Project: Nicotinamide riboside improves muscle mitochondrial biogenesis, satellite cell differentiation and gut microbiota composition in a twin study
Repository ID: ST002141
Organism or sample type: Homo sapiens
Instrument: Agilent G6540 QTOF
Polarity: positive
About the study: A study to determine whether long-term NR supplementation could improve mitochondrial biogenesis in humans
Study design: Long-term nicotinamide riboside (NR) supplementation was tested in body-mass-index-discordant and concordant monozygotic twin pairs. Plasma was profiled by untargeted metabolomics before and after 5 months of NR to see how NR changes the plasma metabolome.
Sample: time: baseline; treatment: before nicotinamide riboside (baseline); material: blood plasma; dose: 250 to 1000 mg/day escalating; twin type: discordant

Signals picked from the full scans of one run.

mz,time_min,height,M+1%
593.019,5.04,2.8e3,-
122.081,5.05,1.2e4,-
180.049,5.10,2.5e3,-
118.086,5.12,2.1e5,5
72.081,5.12,4.9e4,5
148.096,5.12,3.6e3,-
162.113,5.13,2.8e6,7
184.094,5.13,1.3e4,11
323.217,5.13,2.9e3,-
116.071,5.14,7.8e5,5
70.065,5.14,7.6e4,4
160.035,5.14,2.5e4,-
138.053,5.14,1.3e4,7
296.009,5.14,4.9e3,-
297.080,5.14,4.8e3,-
158.964,5.14,4.0e3,-
228.022,5.14,2.8e3,-
434.125,5.14,2.5e3,-
146.081,5.18,2.8e3,-
130.086,5.22,3.3e3,-
229.155,5.23,1.5e4,16
430.160,5.32,3.3e3,30
165.054,5.33,1.0e4,11
136.075,5.33,7.7e3,-
220.036,5.33,6.6e3,-
226.045,5.33,3.8e3,-
182.081,5.34,9.7e4,10
205.063,5.34,4.2e3,-
276.144,5.38,2.9e3,-
144.102,5.41,3.7e3,10
383.116,5.43,1.1e5,14
360.323,5.45,8.8e3,-
122.081,5.47,8.1e4,6
198.097,5.47,8.2e3,9
173.093,5.49,3.1e3,-
203.053,5.52,3.3e5,8
219.027,5.52,2.1e4,-
180.087,5.52,2.4e3,-
141.066,5.54,5.1e3,9
143.082,5.57,3.6e3,-
126.022,5.59,4.8e3,-
104.071,5.60,7.9e3,-
194.118,5.60,5.6e3,-
169.986,5.60,4.4e3,-
162.113,5.66,9.1e3,14
224.128,5.66,9.0e3,15
226.952,5.67,4.0e3,-
277.090,5.68,2.4e3,-
122.081,5.70,1.3e5,-
124.086,5.72,3.0e3,-
104.071,5.73,8.1e3,7
123.085,5.73,5.9e3,-
132.077,5.78,3.1e5,5
263.146,5.78,9.9e3,-
154.058,5.78,5.4e3,-
90.055,5.85,6.2e4,3
217.129,5.86,5.3e3,-
189.123,5.87,6.5e3,-
129.066,5.91,1.7e5,6
118.061,5.91,1.3e4,-
83.060,5.91,5.4e3,-
195.122,5.92,2.7e3,18
247.093,5.92,2.6e3,-
123.084,5.98,2.6e3,-
120.065,5.99,7.1e4,-
74.060,5.99,1.1e4,-
102.055,5.99,5.7e3,-
175.108,6.02,1.5e4,9
134.081,6.09,3.7e3,-
76.039,6.11,7.9e3,-
269.125,6.16,6.7e3,-
166.053,6.26,4.3e3,-
191.040,6.30,2.8e3,-
365.106,6.30,2.6e3,20
147.077,6.31,6.3e5,6
130.050,6.31,1.4e5,6
169.059,6.31,2.4e4,7
84.044,6.31,8.6e3,3
101.071,6.31,4.5e3,-
229.118,6.31,4.1e3,13
185.032,6.31,4.0e3,-
410.050,6.31,3.1e3,28
191.114,6.31,2.9e3,-
342.062,6.31,2.7e3,-
315.126,6.31,2.5e3,-
347.064,6.31,2.4e3,-
122.081,6.36,1.8e4,-
106.050,6.36,4.7e3,-
188.176,6.37,3.7e3,-
258.111,6.41,5.9e4,9
133.061,6.42,3.8e4,5
479.069,6.42,3.8e3,-
478.064,6.42,2.5e3,-
87.055,6.43,3.9e3,-
824.072,6.43,2.4e3,48
315.080,6.44,1.5e4,12
693.026,6.44,1.3e4,27
293.099,6.45,1.3e5,11
347.017,6.45,3.1e4,16
692.020,6.45,9.5e3,-
147.113,6.45,8.1e3,12
1037.025,6.45,4.3e3,-
160.061,6.45,3.6e3,-
1038.029,6.46,7.2e3,87
346.010,6.47,1.4e4,-
691.019,6.47,3.1e3,-
345.022,6.47,2.4e3,-
170.093,6.49,7.9e4,9
714.001,6.49,2.5e3,-
124.087,6.50,5.8e3,-
715.007,6.51,3.2e3,-
368.999,6.53,3.6e3,-
148.061,6.54,1.8e4,8
113.070,6.54,2.7e3,-
176.103,6.55,1.2e5,7
159.076,6.55,2.8e4,8
522.112,6.55,3.7e3,-
198.085,6.55,2.5e3,-
264.119,6.56,2.7e3,17
203.150,6.58,1.6e4,8
217.082,6.74,6.4e3,12
146.980,6.84,3.1e3,-
175.144,6.86,2.9e3,-
189.160,6.96,1.0e4,8
110.071,6.98,1.3e4,9
156.077,6.99,2.2e5,8
178.059,6.99,4.8e3,-
161.129,7.00,5.1e3,-
189.135,7.03,4.6e3,-
170.093,7.06,6.6e4,10
175.120,7.15,1.2e5,7
147.113,7.29,9.6e4,6
130.086,7.29,1.3e4,8
115.087,7.34,3.1e3,-
133.097,7.35,2.3e4,8
116.071,7.35,7.6e3,10
151.035,7.60,6.3e3,16
351.013,7.68,3.0e3,-
349.018,7.69,6.5e3,-
241.031,7.91,3.0e3,16
293.098,7.95,1.7e4,10
214.918,8.14,4.8e3,-
167.013,8.15,8.7e3,11
255.944,8.15,6.4e3,8
125.986,8.16,7.6e3,-
420.006,8.40,3.8e3,-
192.139,10.45,3.3e3,-
436.342,10.57,2.6e3,40
391.284,10.60,7.1e3,-
195.123,10.66,4.4e3,-
663.453,10.69,7.3e3,43
537.535,10.70,2.4e3,49
565.567,10.71,2.4e3,54
565.564,10.72,2.4e3,54
604.385,11.03,1.2e4,-
605.388,11.06,4.6e3,30
604.384,12.43,1.3e4,38
